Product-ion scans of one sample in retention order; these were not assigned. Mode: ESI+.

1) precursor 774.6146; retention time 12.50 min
144.1006:4 149.1250:4 176.1103:5 214.1481:5 236.1439:10 297.0779:4 299.0639:5 311.2513:4 356.1410:5 369.9224:5 372.0983:5 470.3772:6 494.3983:4 495.3019:4 496.3283:4 496.3748:4 500.3914:5 514.3748:7 519.2913:4 535.5298:5 662.3832:4 693.5209:9 753.4929:5 770.4456:5 770.5897:7 771.5970:6 772.6008:33 774.6226:100

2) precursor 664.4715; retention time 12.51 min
121.1017:13 129.0997:9 137.0441:13 177.0518:23 216.1438:13 234.1474:11 250.1399:9 278.1420:19 279.1357:8 291.2226:9 334.1946:8 347.3162:9 372.2560:12 394.2172:11 396.2339:14 436.2672:10 440.2343:11 441.2336:16 475.3956:9 492.3296:10 508.3593:9 550.3718:12 552.3499:19 553.3608:9 592.3672:9 661.4655:21 662.4891:26 664.4781:100

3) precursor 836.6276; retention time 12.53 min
135.1148:6 236.1470:14 339.2058:6 406.2593:6 406.3075:5 419.2805:7 425.1954:6 474.3735:6 498.3762:5 503.4085:5 520.3604:5 548.3895:5 552.2684:5 734.5964:5 791.5650:5 802.6130:6 804.6216:7 806.6072:11 807.5998:5 818.5832:6 832.6137:12 833.4927:21 833.6094:7 833.6661:15 834.4998:14 834.6188:33 834.7220:5 836.6356:100

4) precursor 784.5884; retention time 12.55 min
130.0859:8 144.0999:8 218.1373:14 236.1498:38 260.1486:23 274.1629:11 332.1696:24 344.2479:9 390.2444:9 416.2646:13 430.2756:9 456.3696:18 457.3703:8 472.3681:9 474.3789:27 515.3791:11 528.3898:32 530.3956:8 542.4082:8 556.4124:10 584.4523:12 599.4743:14 628.4775:10 629.4846:8 639.5054:38 640.5089:14 782.5971:15 784.5984:100

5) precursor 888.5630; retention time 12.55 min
307.0932:8 473.3628:6 519.2283:6 520.2423:6 535.2612:8 549.2689:8 550.2474:6 559.2827:7 561.2419:10 575.2744:6 591.2555:8 592.2695:10 593.2725:19 609.2822:10 633.3103:8 775.5368:8 776.5281:9 827.5488:21 828.5532:10 829.5542:11 870.5447:10 871.5845:6 884.6904:8 885.5613:7 885.6514:16 886.6241:16 886.6694:9 888.5709:100

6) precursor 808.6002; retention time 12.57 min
144.1004:5 162.1118:8 236.1488:30 237.1507:5 275.0885:6 293.2062:6 302.7071:4 346.2239:4 390.2484:8 498.3803:7 504.3687:7 505.3669:7 522.3782:48 523.3793:16 569.8878:4 574.4330:4 641.4345:4 665.5220:5 732.5612:4 753.5481:4 764.6402:4 805.4686:4 805.5305:5 805.6096:5 806.4942:4 806.5439:4 806.6357:6 808.6074:100

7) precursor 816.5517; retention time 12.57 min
231.0982:12 233.1739:12 241.0781:11 249.1141:11 259.0958:15 261.1084:13 265.1018:16 277.1090:29 287.0893:14 305.1006:42 323.1108:39 362.1652:18 363.1755:11 431.3193:14 474.3792:15 640.5082:11 668.5477:18 703.4328:12 707.3997:14 707.5350:11 753.5410:13 756.5336:11 759.4981:20 812.6221:13 813.5603:42 813.6291:20 814.5568:33 816.5540:100

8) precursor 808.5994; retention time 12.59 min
95.0899:6 144.1024:6 146.1206:14 149.0625:6 167.1405:6 175.0931:6 200.1281:6 218.1435:6 236.1489:43 260.1438:12 390.2405:6 407.2389:6 427.3069:7 496.3634:9 498.3760:10 503.4167:7 522.3769:59 523.3803:20 524.3804:7 524.4368:7 554.4026:10 625.4884:5 665.5148:10 707.5554:7 804.5114:6 806.5954:7 806.6450:7 808.6066:100

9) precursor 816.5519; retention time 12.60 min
216.1378:17 240.1507:17 259.0980:16 277.1085:21 283.1126:19 287.0915:22 316.1541:18 323.1124:68 334.1335:17 436.2249:23 445.2608:16 534.2693:17 587.3525:16 594.3921:20 643.4041:16 644.4151:20 647.3687:22 668.5405:24 703.4306:15 732.5606:16 756.5352:36 759.5034:31 812.6293:22 813.5570:57 813.6494:21 814.5574:52 814.6340:22 816.5587:100

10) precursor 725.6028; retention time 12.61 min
116.0716:9 121.0960:9 202.1612:10 236.1477:28 353.2739:10 379.2092:13 379.3342:13 380.3180:24 381.3153:27 439.3607:10 456.3614:13 474.3809:23 494.3498:20 502.4060:14 535.2668:19 549.4932:14 572.5000:10 641.4843:11 704.6329:10 710.4892:14 721.5806:21 721.6446:60 722.4973:23 722.5872:37 722.6440:41 723.3950:11 723.6266:24 725.6122:100

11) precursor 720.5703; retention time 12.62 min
116.0687:16 144.1010:4 236.1496:17 237.1525:5 310.1610:5 334.3213:4 378.2995:30 379.3064:9 380.3170:33 381.3204:12 396.3163:3 437.3747:11 439.3904:7 442.3506:12 454.3556:4 458.3496:8 460.3632:18 461.3619:12 478.3492:3 484.3531:6 496.3653:14 497.3640:4 536.2401:5 636.3005:5 637.2947:4 717.4878:4 718.5578:4 720.5785:100

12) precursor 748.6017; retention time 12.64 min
116.0693:3 144.1051:4 145.1015:2 158.1222:2 214.1412:2 236.1474:8 313.2814:2 353.2099:2 380.3136:2 406.3311:8 407.3358:4 456.3646:3 465.4043:4 470.3880:3 474.3747:6 476.3862:2 484.3653:4 494.3783:2 496.3620:3 497.3578:2 498.3836:5 514.3793:2 575.4905:2 709.3818:2 711.3701:2 745.5721:2 746.5937:36 748.6081:100

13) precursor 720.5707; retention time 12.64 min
116.0692:10 137.1315:5 236.1497:23 237.1543:5 247.2389:4 334.3073:10 378.3013:17 379.3045:12 380.3141:50 381.3170:10 437.3664:11 438.3725:4 439.3873:4 442.3503:10 443.3622:8 460.3615:37 461.3635:4 462.3615:4 478.3476:6 496.3626:18 497.3537:11 636.2936:8 637.3010:9 638.3046:5 705.5888:4 717.5154:9 718.6900:5 720.5761:100

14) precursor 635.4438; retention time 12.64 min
264.2629:4 351.2246:5 353.2311:8 409.1788:7 411.1956:5 521.3125:10 523.3262:14 525.3256:11 577.4169:6 605.4606:6 612.4247:7 620.6073:7 622.6105:6 632.4407:6 632.4922:8 632.6231:4 633.4341:50 635.4512:100

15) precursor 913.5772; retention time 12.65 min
261.1115:10 268.1716:10 293.0960:17 305.1017:10 313.2737:12 333.0872:9 352.1237:11 354.1606:10 418.1860:16 445.2476:9 548.3645:10 553.3638:11 605.2599:11 634.3072:10 657.3461:15 659.3544:16 762.5616:11 854.5723:17 856.5957:11 857.6101:17 858.6121:20 882.6342:10 909.6454:13 910.6804:13 911.5508:10 911.6165:13 911.6694:21 913.5899:100

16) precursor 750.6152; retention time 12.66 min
116.0696:5 144.1003:3 161.1343:3 200.0977:2 236.1489:2 276.2673:2 380.3133:4 406.3308:10 407.3329:3 408.3423:2 474.3834:6 492.3661:2 494.3801:2 496.3669:2 498.3769:2 514.3732:2 667.4927:9 668.4945:3 680.5244:3 688.5161:3 709.3890:2 736.5726:2 746.5900:6 747.5927:11 747.6583:14 748.5356:7 748.6078:59 750.6223:100

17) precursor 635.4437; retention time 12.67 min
107.0890:4 109.1067:6 140.0842:6 185.1646:5 337.1587:6 353.2324:8 354.2281:4 410.1825:7 411.1940:12 521.3057:14 523.3179:19 524.3248:6 632.4481:9 632.5405:4 633.2945:4 633.4363:53 633.5685:4 635.4491:100

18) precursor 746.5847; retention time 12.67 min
116.0687:13 116.1058:7 236.1502:32 237.1604:6 291.2685:8 340.2093:8 362.3313:6 380.3172:12 406.3298:47 407.3349:13 424.3396:6 460.3603:6 465.4124:9 470.3824:11 481.3610:7 484.3699:25 490.3543:8 496.3552:6 498.3752:20 499.3817:18 506.3303:6 688.4966:7 713.5710:6 724.5756:8 742.6227:6 743.5782:12 744.5759:14 746.5927:100

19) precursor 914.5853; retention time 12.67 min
263.0919:5 309.8881:5 314.1753:6 316.0877:5 321.1443:5 344.1808:8 351.1093:9 352.1057:7 372.1920:6 378.2705:6 401.1816:6 418.1815:16 419.1920:16 420.1986:6 433.2476:6 635.3049:7 657.3491:5 659.3682:5 684.4651:8 854.5676:12 855.5819:9 857.5923:5 859.6716:7 910.6108:5 911.6047:7 911.6722:8 912.6431:6 914.5955:100

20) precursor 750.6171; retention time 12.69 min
116.0684:3 144.1020:2 182.0814:2 228.0831:2 236.1523:3 340.2099:2 381.3174:2 406.3333:11 407.3360:5 424.3469:2 465.4104:2 470.3847:3 474.3752:4 494.3838:2 496.3622:2 497.3600:2 498.3759:3 514.3763:2 667.4968:5 688.5114:2 709.3672:2 711.3829:3 746.5948:6 747.5987:5 747.6617:14 748.5309:11 748.6088:60 750.6259:100

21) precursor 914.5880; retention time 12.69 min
50.0612:7 332.1798:7 333.1045:10 351.1102:8 360.1753:8 372.1778:13 378.1856:11 390.1956:7 400.1777:12 401.1768:8 418.1880:24 532.3010:7 657.3436:7 744.4722:10 745.4826:6 782.7410:7 795.5618:8 802.5531:6 854.5670:13 855.5817:8 856.5925:11 857.6112:9 899.5573:11 911.6664:11 912.6393:8 912.6740:7 912.8029:7 914.5981:100

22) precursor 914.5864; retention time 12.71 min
188.1582:49 280.1639:45 308.1667:43 309.1593:49 333.0963:48 333.1844:61 344.1891:70 351.1273:56 355.1613:52 360.1756:45 364.1760:63 372.1808:55 378.1902:77 379.1991:67 400.1732:56 418.1923:100 744.4626:44 755.4138:43 804.4904:46 854.5706:92 856.5975:43 857.6157:47 858.5619:43 900.5632:44 910.6865:46 911.6118:54 912.6035:85 912.6738:58

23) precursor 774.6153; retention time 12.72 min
135.1158:16 236.1525:22 237.1566:17 245.1071:16 287.2361:15 311.2578:22 428.3285:20 452.3503:14 474.4077:14 475.3964:34 494.3881:15 498.3682:16 514.3610:27 514.4146:15 516.3836:15 548.2420:15 559.4628:14 601.5176:15 615.4850:14 728.5765:27 761.0546:21 770.6114:33 771.5596:33 771.6202:32 772.4827:14 772.5500:36 772.6155:100

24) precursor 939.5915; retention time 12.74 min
146.1167:5 313.0961:3 313.2759:4 313.3325:5 331.2327:4 338.2733:2 349.2881:4 575.4882:3 594.5229:3 658.3409:2 659.3616:6 660.3671:4 661.3588:3 683.3632:7 683.4496:3 777.5383:3 935.5994:5 936.6407:5 936.7380:4 937.5519:5 937.6680:3 939.6022:100

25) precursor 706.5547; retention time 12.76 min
116.0710:4 144.1016:5 200.1306:6 236.1481:49 352.2848:8 364.2865:4 366.2982:9 367.3026:3 380.3179:4 384.3190:3 394.3259:6 395.3314:3 423.3523:3 425.3702:4 446.3477:9 447.3446:5 450.3239:10 454.3488:10 456.3661:14 468.3315:15 469.3379:5 472.3627:35 473.3659:6 474.3803:31 475.3830:14 496.3642:7 704.5769:4 706.5600:100

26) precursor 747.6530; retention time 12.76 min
116.0701:4 144.1032:7 146.1210:3 236.1491:10 291.2679:5 406.3329:34 407.3323:12 408.3410:4 424.3380:3 465.4088:11 466.3955:3 478.3384:3 484.3665:8 486.3807:13 487.3815:5 492.3723:4 494.3840:4 496.3560:6 498.3903:6 499.3810:6 520.3781:3 666.3134:3 709.3848:5 710.3781:3 745.4269:5 745.5592:4 745.6301:3 747.6592:100

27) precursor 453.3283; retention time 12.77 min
89.0527:6 187.0371:35 188.0389:6 201.0911:6 205.0475:6 451.2204:5 453.3346:100

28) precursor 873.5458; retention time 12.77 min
219.1102:5 227.1459:7 256.0237:6 265.0764:6 311.2898:5 332.1562:7 463.3102:8 508.2446:4 534.2655:4 535.2344:51 536.2380:15 537.2417:4 550.2533:6 563.2183:6 577.2458:5 592.2626:15 593.2718:21 594.2479:22 595.2523:84 595.3745:5 596.2596:38 597.2555:8 857.5651:5 869.5779:6 870.5107:7 870.6516:9 871.5828:17 873.5516:100

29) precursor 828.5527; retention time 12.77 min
145.0627:7 221.0841:6 260.1655:6 288.1568:8 295.1143:12 309.2784:7 329.1328:7 332.1422:6 334.1659:27 335.1660:9 374.1590:11 401.2696:7 474.3731:7 546.3253:9 656.4150:11 657.4063:7 712.4583:6 768.5405:17 769.5417:8 770.5475:12 771.5523:10 773.5082:9 824.6025:6 825.5874:12 825.6360:10 826.6259:13 826.6899:9 828.5591:100

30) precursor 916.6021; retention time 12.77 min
109.0735:11 261.1150:10 305.0977:12 311.1091:10 313.2751:13 314.1735:10 321.1304:10 351.1090:12 358.1625:13 360.1806:11 376.1793:10 378.1914:14 379.1982:15 401.1791:9 418.1875:10 507.3286:10 636.3030:10 745.4875:9 796.5795:9 855.5825:12 856.5892:12 857.6076:11 912.6298:14 913.6187:16 913.6430:18 914.5295:16 914.5952:73 916.6118:100

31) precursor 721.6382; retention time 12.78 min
116.0712:7 162.1105:2 236.1493:28 237.1500:3 265.2532:3 334.3133:2 378.3005:10 379.3051:4 380.3165:41 381.3186:9 382.3206:4 399.3258:3 439.3892:11 440.3908:6 442.3516:6 458.3499:4 460.3658:27 461.3670:7 474.3787:3 475.3769:2 478.3584:3 482.3506:2 496.3639:10 497.3656:6 498.3757:7 719.4897:3 719.6292:25 721.6464:100

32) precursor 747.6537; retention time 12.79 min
109.0979:3 116.0713:3 236.1493:16 237.1542:7 311.2581:4 380.3146:3 406.3324:43 407.3336:12 462.3477:3 465.4043:9 468.3691:5 469.3729:4 470.3834:6 484.3651:6 485.3612:3 486.3781:13 487.3821:8 492.3648:3 494.3883:5 495.2938:5 495.3859:3 496.3689:7 497.3705:4 498.3795:6 538.3679:4 709.3833:5 745.5653:5 747.6606:100

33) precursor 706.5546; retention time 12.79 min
121.0988:5 144.1032:12 163.1487:5 200.1262:6 218.1331:5 236.1501:56 237.1545:11 244.1301:6 352.2835:6 364.2966:5 366.2975:12 367.2931:5 441.3878:6 446.3471:14 450.3265:7 454.3543:14 455.3544:8 456.3751:7 468.3314:21 470.3366:5 472.3645:84 473.3652:33 474.3804:43 475.3837:20 703.5003:6 704.5207:5 704.5576:8 706.5610:100

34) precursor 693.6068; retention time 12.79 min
101.0593:4 116.0672:7 118.0800:4 185.1393:5 236.1472:7 260.2130:5 266.2697:5 275.2097:4 308.2871:7 350.2716:6 351.2694:6 352.2830:33 353.2879:10 366.2937:8 380.3181:26 381.3311:17 411.3647:17 439.3932:6 440.3954:6 458.3499:9 474.2603:5 620.2984:5 621.3051:4 690.4896:6 690.6021:5 691.3876:14 691.4531:8 693.6133:100

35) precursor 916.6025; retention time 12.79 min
277.1068:8 286.1851:8 296.1691:10 313.2766:9 314.1740:12 322.1278:8 323.1078:8 326.1741:8 328.1832:9 351.1132:9 360.1838:7 378.1887:14 381.1562:9 388.2303:7 396.1961:8 428.2649:7 503.1921:9 573.3558:9 744.4599:8 854.5912:7 856.5966:13 857.6023:11 860.6345:7 900.5730:9 912.6525:13 913.6317:8 914.6069:60 916.6152:100

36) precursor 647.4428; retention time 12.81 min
211.0605:3 229.0687:4 245.1228:3 252.2614:2 258.1489:3 262.2514:4 264.2690:12 276.1599:2 282.2815:4 286.1413:7 287.1499:3 304.1537:4 350.1564:3 376.3955:5 378.2295:2 388.2729:2 423.2001:7 424.1937:6 425.2075:2 490.3410:3 535.3228:23 536.3286:7 537.3225:4 632.6370:7 633.6408:5 644.4959:3 645.4819:4 647.4498:100

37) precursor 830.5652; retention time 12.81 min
249.1096:10 270.1476:9 277.1074:13 279.1223:8 288.1538:9 295.1182:11 296.1194:7 328.1547:9 334.1640:17 346.1673:12 352.1798:11 356.1503:9 374.1606:9 376.1653:8 474.3744:7 496.3645:9 575.3442:8 598.4083:8 656.4174:12 657.4178:7 661.3920:7 734.5915:9 768.5370:13 769.5367:10 770.5534:8 771.5526:17 828.5588:84 830.5743:100

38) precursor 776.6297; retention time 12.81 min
236.1477:10 237.1615:6 252.1454:5 319.0081:6 333.1750:5 407.9380:5 424.3565:6 476.3669:6 481.3920:5 484.4050:7 488.3547:5 494.3848:4 497.4059:5 500.3903:8 518.3880:4 663.4104:4 693.5070:8 706.5327:7 707.5627:4 733.5767:6 762.6243:6 772.6042:6 773.3896:11 773.6237:5 774.4916:4 774.6222:71 774.7551:6 776.6382:100

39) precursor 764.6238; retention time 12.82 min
110.1062:4 111.1186:5 144.1003:6 236.1516:18 237.1504:5 238.1518:7 306.1415:5 418.2537:6 436.2752:4 456.3589:5 463.3036:8 474.3815:16 475.3789:6 479.3531:5 494.3514:5 498.3690:9 499.3813:7 500.3948:6 501.3922:6 502.4021:4 543.2616:8 649.4694:5 655.3876:11 732.5779:22 733.5812:5 760.6065:78 761.6099:100 762.6188:74

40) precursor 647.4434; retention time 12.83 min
167.0641:1 199.1119:1 211.0634:2 252.2673:1 254.0706:1 262.2463:1 264.2689:5 276.1615:1 279.1523:1 286.1426:1 349.1249:1 367.1352:1 405.1861:2 423.1982:7 424.2052:1 461.2519:1 462.2530:1 479.2581:1 480.2615:1 535.3232:21 536.3241:7 537.3358:3 591.3848:4 632.6325:3 643.4550:1 644.6096:1 645.4858:2 647.4481:100

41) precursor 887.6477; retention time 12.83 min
197.0822:5 290.2154:6 519.2486:4 531.2421:4 533.2558:3 549.2510:6 550.2544:4 591.2557:7 593.2798:9 609.2623:11 610.2749:5 623.5728:5 649.2883:4 663.3992:4 721.6340:4 734.5795:7 775.5290:23 776.5483:6 777.5226:6 827.5348:8 828.5818:4 831.5762:4 870.5552:11 871.1545:5 884.5541:5 885.5854:6 885.6597:9 887.6597:100

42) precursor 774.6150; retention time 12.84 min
104.1055:5 146.1182:22 148.9968:7 236.1477:13 406.3318:10 419.2432:6 475.3947:5 479.4193:5 494.3509:10 495.3512:7 500.3835:9 502.4142:7 585.5424:7 599.4975:8 663.3967:4 732.5574:5 733.5866:5 770.5880:9 771.5011:7 771.6064:10 772.5325:7 772.6136:12 774.6229:100

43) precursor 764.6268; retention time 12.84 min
144.1033:6 162.1108:9 236.1483:9 238.1567:5 315.2884:5 426.2128:6 474.3760:11 483.3705:5 484.4126:6 494.3470:9 497.3562:5 498.3648:8 499.3770:10 500.3862:8 522.3845:5 523.3787:7 543.2558:5 717.1516:5 730.6034:5 732.5768:11 733.5902:15 734.5764:6 749.5237:5 760.6041:100 761.5269:5 761.6071:81 762.6157:88 764.6340:54

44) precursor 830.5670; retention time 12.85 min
242.1499:5 260.1663:6 261.1459:5 277.1061:10 278.1060:4 288.1594:11 290.1711:5 295.1153:13 306.1719:8 316.1547:5 328.1562:5 334.1648:27 352.1730:13 374.1585:5 401.2587:4 486.2876:4 551.2562:4 656.4124:5 658.4235:8 659.4338:7 710.5381:4 711.5340:4 718.4513:5 768.5468:6 770.5500:20 771.5709:8 828.5562:26 830.5775:100

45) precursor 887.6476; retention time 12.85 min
390.7299:5 394.2018:3 405.2003:3 459.2087:6 486.5652:5 503.2386:3 531.2416:9 535.2665:7 551.4010:5 591.2671:6 592.2728:6 593.2719:7 599.2936:3 607.2485:6 608.2607:4 609.2719:8 610.2764:8 611.2762:6 721.6478:5 722.6364:3 775.5300:11 776.5402:8 777.5446:4 870.5574:4 883.6346:6 885.0677:5 885.6069:9 887.6575:100

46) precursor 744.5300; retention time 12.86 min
144.1011:10 205.0840:23 233.0801:19 236.1496:34 237.1519:10 251.0913:81 252.0943:10 269.1019:15 406.3333:91 407.3324:14 463.2311:15 465.4071:20 468.3644:24 478.3521:13 484.3629:23 486.3788:68 487.3842:18 496.3576:21 497.3645:13 575.3537:28 631.4017:10 632.4111:27 635.3684:11 687.4841:19 688.4857:16 741.6100:12 742.5219:67 744.5385:100

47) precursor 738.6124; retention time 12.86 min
118.1209:5 181.0473:6 236.1499:21 237.1545:12 238.1535:7 239.0890:6 251.0919:7 381.2255:6 382.2300:5 457.3690:8 458.3718:10 474.3810:20 475.3837:14 476.3842:22 477.3282:6 477.3882:8 478.3468:6 495.3507:7 496.3498:12 497.3571:6 501.3994:6 630.3961:7 734.5067:7 734.5833:100 735.4991:14 735.5912:63 736.6014:55 738.6206:54

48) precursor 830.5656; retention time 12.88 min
242.1539:5 260.1641:7 270.1523:8 277.1058:13 288.1600:9 295.1178:11 304.1565:5 306.1683:5 316.1526:5 317.1599:6 332.1508:4 334.1674:35 352.1774:6 374.1595:5 474.3838:5 598.4054:8 658.4246:12 710.5299:6 718.4430:8 735.5950:6 768.5380:5 769.5272:4 770.5538:22 771.5567:7 772.5643:5 827.6138:4 828.5615:21 830.5756:100

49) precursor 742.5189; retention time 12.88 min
116.0698:8 187.0746:9 205.0856:21 223.0949:15 233.0827:16 236.1501:25 251.0920:89 269.1048:26 308.1523:8 406.3323:31 465.4076:10 468.3660:14 485.3693:8 486.3790:23 487.3812:8 496.3651:11 515.3359:10 553.3774:10 575.3506:25 630.3980:20 631.4030:11 632.4111:17 684.5197:10 687.4789:30 738.6198:14 739.6259:13 740.6116:20 742.5231:100

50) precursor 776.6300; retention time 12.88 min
121.1054:11 132.1028:11 236.1452:6 263.2342:6 312.2704:10 415.2883:6 468.4572:7 488.3336:7 495.2912:17 496.2969:11 497.3148:10 502.4093:15 521.3137:8 522.3149:9 600.5094:7 663.4125:8 693.5055:8 732.5733:6 733.5908:8 772.5963:6 772.6608:8 773.4160:10 773.5242:7 773.6240:12 774.4081:9 774.5421:11 774.6214:98 776.6384:100

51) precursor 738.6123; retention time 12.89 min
144.1020:7 181.0462:9 205.0857:10 236.1507:27 237.1521:23 238.1534:15 251.0916:14 269.1084:8 306.1351:7 381.2296:15 458.3698:8 474.3790:9 475.3847:17 476.3883:17 477.3398:11 494.3473:7 495.3540:7 496.3552:10 497.3518:8 500.3949:9 518.2732:8 630.4006:14 665.4863:8 734.5834:100 735.4902:13 735.5859:65 736.6074:78 738.6222:56

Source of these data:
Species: Cyanobacteria
Acquired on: maXis
Preparation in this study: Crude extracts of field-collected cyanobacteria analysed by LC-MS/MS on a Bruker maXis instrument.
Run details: material: field-collected marine cyanobacteria crude extract; method: maXis LC-MS/MS
Study: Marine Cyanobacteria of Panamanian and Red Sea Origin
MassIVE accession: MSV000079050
